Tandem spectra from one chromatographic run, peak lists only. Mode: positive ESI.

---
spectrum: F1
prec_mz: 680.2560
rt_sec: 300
mz_values: [337.1028, 338.1030, 365.1338, 366.1358, 367.1396]
intensity_values: [54, 8, 100, 23, 5]

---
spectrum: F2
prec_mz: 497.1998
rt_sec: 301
mz_values: [259.0922, 260.0970, 261.1083, 262.1095, 377.1519, 437.1793, 497.1959]
intensity_values: [30, 4, 100, 7, 5, 12, 5]

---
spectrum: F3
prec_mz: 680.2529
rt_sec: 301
mz_values: [337.1039, 338.1045, 365.1342, 366.1367]
intensity_values: [45, 10, 100, 20]

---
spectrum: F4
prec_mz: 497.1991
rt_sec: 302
mz_values: [117.0685, 157.0995, 175.1100, 257.1120, 259.0928, 261.1088, 262.1082, 317.1403, 377.1541, 378.1601, 437.1783, 438.1779, 497.1976]
intensity_values: [8, 6, 5, 5, 13, 100, 7, 9, 18, 7, 24, 4, 20]

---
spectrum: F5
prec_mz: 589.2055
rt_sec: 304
mz_values: [195.0663, 261.1051, 275.0873, 325.0687, 335.1306, 337.1025, 338.1042, 349.1973, 351.2207, 357.1799, 365.1324, 365.3315, 374.0456, 377.1554]
intensity_values: [4, 14, 37, 4, 4, 100, 22, 11, 5, 6, 8, 5, 4, 6]

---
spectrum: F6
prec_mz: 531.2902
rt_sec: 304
mz_values: [121.0393, 123.0785, 134.0152, 151.0796, 163.0745, 173.0759, 175.0351, 175.0763, 177.0911, 186.0520, 193.0776, 233.0718, 235.1296, 245.1419, 247.0094, 259.0919, 260.0995, 261.1086, 265.1268, 269.1063, 275.0867, 279.1527, 284.0723, 291.1194, 293.1688, 313.1013, 318.0858, 319.1984, 345.6992, 346.2205, 364.2431, 403.1409, 410.1057, 417.1492, 426.1164, 433.0448]
intensity_values: [8, 9, 6, 6, 6, 7, 6, 6, 6, 6, 6, 12, 12, 5, 5, 20, 6, 100, 6, 7, 9, 6, 10, 9, 25, 9, 7, 8, 9, 6, 6, 6, 6, 6, 7, 8]

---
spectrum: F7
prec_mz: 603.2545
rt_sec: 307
mz_values: [259.0937, 261.1092, 365.1343, 366.1372, 367.1421]
intensity_values: [30, 19, 100, 21, 4]

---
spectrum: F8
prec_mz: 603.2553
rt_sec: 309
mz_values: [259.0933, 261.1092, 365.1344, 366.1397, 367.1360]
intensity_values: [15, 27, 100, 26, 4]

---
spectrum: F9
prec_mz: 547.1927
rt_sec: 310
mz_values: [233.0780, 337.1023, 338.1066]
intensity_values: [19, 100, 17]

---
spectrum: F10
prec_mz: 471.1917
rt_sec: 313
mz_values: [118.0573, 133.0854, 135.1172, 153.1294, 164.9165, 188.1037, 189.1098, 195.0938, 213.1094, 227.0584, 227.0784, 231.0669, 233.0791, 234.0828, 245.0663, 247.1287, 254.0976, 259.0944, 261.1083, 262.1125, 263.0766, 264.1300, 283.0825, 284.1636, 285.1001, 296.1482, 301.0928, 311.0889, 314.1313, 315.1447, 319.1044, 350.0589, 357.2372, 399.1171, 429.1325, 469.1776]
intensity_values: [4, 4, 4, 5, 6, 5, 5, 4, 4, 6, 6, 4, 39, 5, 10, 5, 4, 8, 100, 13, 25, 4, 9, 4, 7, 4, 9, 4, 5, 4, 6, 4, 5, 5, 4, 5]

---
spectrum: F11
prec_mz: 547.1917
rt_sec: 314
mz_values: [233.0765, 234.0782, 261.1059, 337.1033, 338.1056]
intensity_values: [14, 6, 6, 100, 20]

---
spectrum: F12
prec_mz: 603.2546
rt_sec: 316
mz_values: [261.1098, 337.1010, 365.1335, 365.1968, 366.1381]
intensity_values: [28, 15, 100, 5, 24]

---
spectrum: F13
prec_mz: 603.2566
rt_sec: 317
mz_values: [261.1086, 337.1057, 365.1344, 366.1389]
intensity_values: [22, 13, 100, 21]

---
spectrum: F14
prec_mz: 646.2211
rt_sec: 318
mz_values: [140.0153, 149.0589, 150.0611, 169.0986, 177.0277, 178.0307, 195.0400, 195.1038, 195.1354, 237.1177, 277.0259, 315.1153, 332.1031, 333.1119, 334.1010, 337.1040, 338.1056, 365.1402, 643.3809]
intensity_values: [22, 46, 6, 4, 39, 6, 6, 8, 5, 6, 4, 5, 100, 17, 10, 33, 9, 4, 4]

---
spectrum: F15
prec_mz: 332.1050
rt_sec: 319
mz_values: [105.0332, 106.0359, 149.0588, 150.0630]
intensity_values: [81, 6, 100, 12]

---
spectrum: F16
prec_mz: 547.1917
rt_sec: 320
mz_values: [233.0789, 261.1090, 337.1039, 338.1055]
intensity_values: [15, 5, 100, 20]

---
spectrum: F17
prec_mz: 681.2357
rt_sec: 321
mz_values: [337.1037, 338.1058, 365.1347, 366.1371, 367.1121]
intensity_values: [69, 13, 100, 19, 14]

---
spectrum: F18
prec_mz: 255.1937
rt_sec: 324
mz_values: [77.0399, 79.0567, 91.0577, 105.0347, 106.0395, 106.0750, 108.0191, 123.0437, 123.1177, 133.0991, 141.0173, 143.9773, 163.0742, 195.0286, 195.0970, 197.0077, 198.1252, 199.0604, 209.0799, 248.1032]
intensity_values: [17, 6, 9, 100, 10, 6, 7, 14, 8, 6, 6, 8, 15, 6, 6, 7, 8, 7, 8, 6]

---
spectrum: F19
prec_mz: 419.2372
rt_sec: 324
mz_values: [108.0422, 109.0629, 132.0854, 138.0323, 143.0859, 149.0550, 152.9970, 162.1471, 178.0672, 179.1063, 195.0762, 209.1138, 211.0895, 215.0161, 215.1883, 221.1529, 233.0729, 233.1517, 241.0810, 251.0138, 255.0512, 257.0961, 261.1060, 263.0816, 285.0299, 296.8994, 319.1403, 319.2138, 359.2150, 361.2455, 362.2394, 373.0976, 395.1871, 399.1479, 417.2408, 419.2388]
intensity_values: [5, 6, 7, 6, 7, 10, 6, 7, 5, 6, 5, 6, 6, 12, 5, 5, 12, 6, 6, 5, 6, 7, 7, 7, 5, 5, 7, 5, 5, 7, 5, 6, 5, 7, 6, 100]

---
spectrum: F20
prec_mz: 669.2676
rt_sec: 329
mz_values: [105.0713, 169.0982, 170.1063, 175.1063, 178.0901, 179.1591, 185.1294, 197.0870, 205.1198, 219.1364, 227.1421, 245.1340, 261.1167, 287.1537, 299.1188, 309.1499, 324.0757, 334.1901, 337.1019, 345.7038, 353.0976, 354.1010, 365.1308, 367.1002, 401.2173, 477.2140, 489.2076, 507.2071, 549.2332, 566.4239, 580.2264, 609.2526, 610.2502, 611.2581, 667.3775, 669.2714]
intensity_values: [15, 17, 7, 7, 8, 8, 9, 7, 7, 7, 27, 7, 7, 10, 7, 8, 9, 7, 43, 7, 53, 13, 7, 7, 7, 7, 12, 9, 24, 8, 9, 75, 15, 9, 7, 100]

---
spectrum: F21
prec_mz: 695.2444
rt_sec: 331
mz_values: [337.1074, 353.0995, 354.1020, 365.1341, 366.1383]
intensity_values: [5, 92, 21, 100, 16]

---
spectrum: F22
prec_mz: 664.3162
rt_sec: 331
mz_values: [149.0592, 227.1432, 337.1024, 338.1116, 353.0980, 354.1020]
intensity_values: [4, 6, 49, 5, 100, 13]

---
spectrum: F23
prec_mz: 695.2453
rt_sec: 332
mz_values: [337.1054, 353.0981, 354.1004, 365.1333, 366.1398]
intensity_values: [4, 100, 19, 93, 20]

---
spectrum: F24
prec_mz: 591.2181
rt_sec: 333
mz_values: [261.1076, 262.1096, 337.1014, 353.0982, 354.0990, 355.1062]
intensity_values: [22, 5, 7, 100, 15, 5]

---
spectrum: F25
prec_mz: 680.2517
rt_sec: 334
mz_values: [337.1036, 338.1039, 353.0988, 354.1021, 365.1342, 366.1362, 367.1413]
intensity_values: [46, 10, 67, 7, 100, 19, 4]

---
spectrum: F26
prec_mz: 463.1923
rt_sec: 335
mz_values: [123.1262, 149.0794, 150.0655, 151.1023, 155.0947, 164.9870, 185.1147, 205.0774, 207.1025, 214.1550, 233.0771, 234.0741, 242.0619, 250.1119, 250.1439, 251.1220, 258.0800, 264.1671, 268.0543, 281.1264, 283.0084, 290.1863, 301.0976, 306.1724, 337.0217, 337.1034, 341.1565, 347.1098, 347.1563, 348.0987, 349.0048, 367.1075, 416.1802, 460.3466, 461.2157, 463.1913]
intensity_values: [3, 2, 2, 3, 3, 2, 3, 2, 3, 3, 7, 2, 3, 2, 2, 3, 2, 3, 4, 3, 4, 2, 3, 3, 2, 3, 4, 28, 3, 4, 3, 2, 3, 2, 3, 100]

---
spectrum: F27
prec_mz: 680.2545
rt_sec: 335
mz_values: [337.1021, 338.1071, 353.0976, 365.1339, 366.1386, 367.1115]
intensity_values: [50, 14, 18, 100, 22, 5]

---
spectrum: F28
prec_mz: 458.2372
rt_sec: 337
mz_values: [105.0378, 123.0856, 125.0970, 149.0588, 149.1375, 150.0611, 151.1200, 153.0893, 155.1057, 157.1016, 162.0978, 163.0730, 163.1143, 189.0418, 192.0443, 193.0799, 200.0461, 213.0088, 215.0237, 220.0283, 221.1108, 227.1267, 229.0929, 231.0954, 240.0999, 249.1098, 253.1396, 258.1517, 261.1049, 266.0149, 283.0460, 330.1696, 354.0995, 359.2072, 371.0403, 414.2089]
intensity_values: [35, 6, 7, 100, 8, 15, 6, 6, 7, 7, 8, 14, 8, 10, 8, 12, 7, 7, 11, 7, 6, 12, 8, 6, 7, 7, 8, 6, 11, 8, 6, 7, 6, 6, 6, 7]

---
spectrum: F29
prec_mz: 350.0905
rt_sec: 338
mz_values: [105.0335, 121.0292, 149.0596, 150.0641, 165.0538, 166.0571]
intensity_values: [23, 18, 93, 13, 100, 11]

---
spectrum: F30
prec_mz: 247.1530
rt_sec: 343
mz_values: [89.0219, 90.0270, 99.0092, 118.0337, 129.0652, 131.0180, 142.9765, 147.0128, 153.0721, 155.0746, 162.9972, 167.0379, 169.0689, 171.0302, 180.0135, 197.0094, 215.0234, 237.0314]
intensity_values: [13, 6, 100, 5, 8, 9, 6, 7, 6, 6, 7, 7, 7, 5, 8, 8, 9, 6]

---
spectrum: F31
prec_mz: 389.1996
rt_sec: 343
mz_values: [91.0544, 108.0006, 133.0689, 149.0569, 154.0013, 155.1045, 177.0391, 182.0351, 183.0408, 201.0460, 207.0522, 209.0027, 219.0527, 219.1036, 225.0624, 237.0645, 239.0711, 264.1463, 265.0608, 266.1281, 269.1324, 271.1099, 275.1200, 283.0714, 285.0953, 303.1076, 306.9972, 319.0744, 321.1211, 329.1480, 330.1577, 333.1074, 345.0442, 349.1109, 364.0674, 387.2365]
intensity_values: [9, 9, 9, 13, 34, 13, 10, 12, 14, 24, 9, 9, 33, 9, 13, 100, 9, 9, 24, 11, 18, 9, 13, 30, 16, 22, 17, 9, 74, 34, 13, 25, 14, 20, 9, 12]

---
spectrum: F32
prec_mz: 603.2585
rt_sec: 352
mz_values: [91.0818, 243.0960, 261.1095, 262.1090, 335.0865, 337.1039, 338.1031, 365.1328, 366.1346, 410.0771, 600.2690]
intensity_values: [4, 4, 23, 6, 5, 18, 4, 100, 8, 4, 4]

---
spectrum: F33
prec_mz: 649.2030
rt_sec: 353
mz_values: [335.0887, 337.1035, 338.1063]
intensity_values: [12, 100, 14]

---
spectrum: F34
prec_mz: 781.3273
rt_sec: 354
mz_values: [105.0316, 105.0711, 117.0714, 119.0424, 121.0954, 133.0834, 171.0805, 180.0946, 184.0726, 211.1516, 213.1259, 219.1432, 220.1219, 261.1088, 271.1829, 280.1712, 283.1178, 285.0605, 294.1338, 337.0991, 339.2281, 344.2182, 346.0988, 365.1340, 377.2139, 388.1342, 422.2188, 569.2088, 569.3314, 601.2672, 612.0229, 661.2814, 721.2956, 722.2989, 742.3002, 781.3260]
intensity_values: [5, 7, 5, 6, 5, 8, 5, 5, 14, 6, 6, 6, 5, 5, 6, 6, 6, 5, 5, 33, 5, 5, 5, 5, 5, 5, 5, 8, 5, 7, 7, 9, 32, 15, 5, 100]

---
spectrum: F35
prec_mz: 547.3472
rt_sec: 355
mz_values: [125.0980, 227.1231, 233.0766, 337.1031, 338.1069]
intensity_values: [4, 4, 14, 100, 25]

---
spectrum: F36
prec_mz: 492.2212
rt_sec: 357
mz_values: [105.0328, 149.0256, 149.0593, 150.0630, 193.0442, 193.0817]
intensity_values: [12, 5, 100, 18, 4, 5]

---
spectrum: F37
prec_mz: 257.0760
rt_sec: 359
mz_values: [81.0610, 95.0829, 100.9916, 105.0333, 105.0640, 106.0353, 107.0849, 123.0789, 133.1030, 145.0185, 148.0879, 155.0820, 160.9879, 163.0752, 164.0789, 179.0022, 183.0546, 191.1445, 209.0882, 213.1597, 215.0223, 231.0529, 237.0673, 241.0770, 244.9566, 249.1590, 255.1219]
intensity_values: [6, 6, 7, 100, 8, 25, 7, 9, 6, 7, 5, 5, 6, 37, 6, 4, 6, 8, 5, 6, 14, 6, 5, 6, 4, 5, 5]

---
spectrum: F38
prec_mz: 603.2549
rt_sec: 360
mz_values: [189.1144, 243.0963, 261.1092, 337.1071, 337.1686, 365.1346, 366.1381, 367.1410, 393.1245, 601.3593]
intensity_values: [4, 5, 37, 8, 4, 100, 25, 4, 5, 7]

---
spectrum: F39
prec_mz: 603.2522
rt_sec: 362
mz_values: [101.0652, 135.0799, 149.0636, 217.0454, 227.1278, 254.8837, 261.1072, 262.1108, 289.1803, 337.1037, 355.1729, 363.2131, 365.1351, 366.0663, 366.1385, 367.1413, 601.3616]
intensity_values: [6, 5, 8, 4, 14, 4, 49, 6, 6, 6, 4, 5, 100, 4, 39, 8, 4]

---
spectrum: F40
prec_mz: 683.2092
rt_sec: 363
mz_values: [217.0466, 337.1038, 338.1074, 365.1325, 366.1375, 369.0931]
intensity_values: [30, 100, 16, 13, 12, 23]

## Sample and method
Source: Homo sapiens
Acquired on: maXis
Study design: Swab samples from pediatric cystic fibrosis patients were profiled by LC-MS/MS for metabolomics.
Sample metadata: method: maXis LC-MS/MS; clinical group: pediatric cystic fibrosis
Dataset: Pediatric CF samples
MassIVE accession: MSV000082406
